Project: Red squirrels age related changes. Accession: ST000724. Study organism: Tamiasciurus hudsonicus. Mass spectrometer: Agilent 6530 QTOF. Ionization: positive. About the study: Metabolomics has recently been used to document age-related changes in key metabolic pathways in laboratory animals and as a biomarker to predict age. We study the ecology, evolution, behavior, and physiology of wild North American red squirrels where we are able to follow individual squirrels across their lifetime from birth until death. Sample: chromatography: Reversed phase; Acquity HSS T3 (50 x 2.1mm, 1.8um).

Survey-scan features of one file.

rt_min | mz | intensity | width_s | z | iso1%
23.08 | 515.862 | 3.7e3 | 2 | - | -
23.08 | 551.392 | 3.4e3 | 2 | - | -
23.09 | 496.338 | 1.3e4 | 3 | - | -
23.09 | 421.365 | 7.3e3 | 2 | - | -
23.09 | 839.616 | 5.0e3 | 3 | - | -
23.09 | 496.833 | 4.4e3 | 2 | - | -
23.09 | 546.414 | 4.3e3 | 4 | - | -
23.09 | 693.464 | 4.2e3 | 3 | - | -
23.09 | 925.645 | 6.2e3 | 3 | 1 | 51
23.09 | 969.672 | 5.0e3 | 3 | - | -
23.09 | 882.610 | 4.5e3 | 3 | - | -
23.10 | 419.747 | 1.2e4 | 2 | - | -
23.10 | 420.245 | 1.2e4 | 2 | - | -
23.10 | 256.146 | 1.2e4 | 2 | - | -
23.10 | 495.206 | 1.1e4 | 3 | - | -
23.10 | 475.239 | 1.1e4 | 3 | - | -
23.10 | 235.633 | 1.0e4 | 2 | - | -
23.10 | 358.132 | 6.7e3 | 2 | - | -
23.10 | 837.588 | 6.3e3 | 3 | - | -
23.10 | 793.566 | 4.8e3 | 3 | 1 | 73
23.10 | 832.577 | 3.6e3 | 5 | 1 | 55
23.11 | 707.499 | 1.1e4 | 6 | 2 | 105
23.11 | 343.264 | 5.8e3 | 2 | - | -
23.11 | 494.363 | 5.6e3 | 4 | - | -
23.11 | 816.570 | 4.9e3 | 12 | 1 | 71
23.11 | 749.540 | 3.3e3 | 3 | 1 | 58
23.12 | 606.900 | 2.3e4 | 6 | - | -
23.12 | 627.396 | 1.4e4 | 5 | - | -
23.12 | 597.909 | 7.0e3 | 5 | - | -
23.12 | 439.249 | 4.3e3 | 5 | - | -
23.13 | 787.571 | 2.1e4 | 6 | 1 | 76
23.13 | 812.560 | 6.0e3 | 4 | 1 | 64
23.13 | 871.468 | 4.1e3 | 4 | - | -
23.14 | 422.329 | 2.0e4 | 8 | 1 | 30
23.14 | 532.215 | 1.8e4 | 6 | 1 | 40
23.14 | 855.492 | 6.2e3 | 5 | - | -
23.14 | 820.551 | 5.7e3 | 10 | - | -
23.14 | 873.460 | 4.8e3 | 5 | - | -
23.14 | 60.083 | 3.8e3 | 5 | - | -
23.14 | 802.552 | 3.4e3 | 9 | - | -
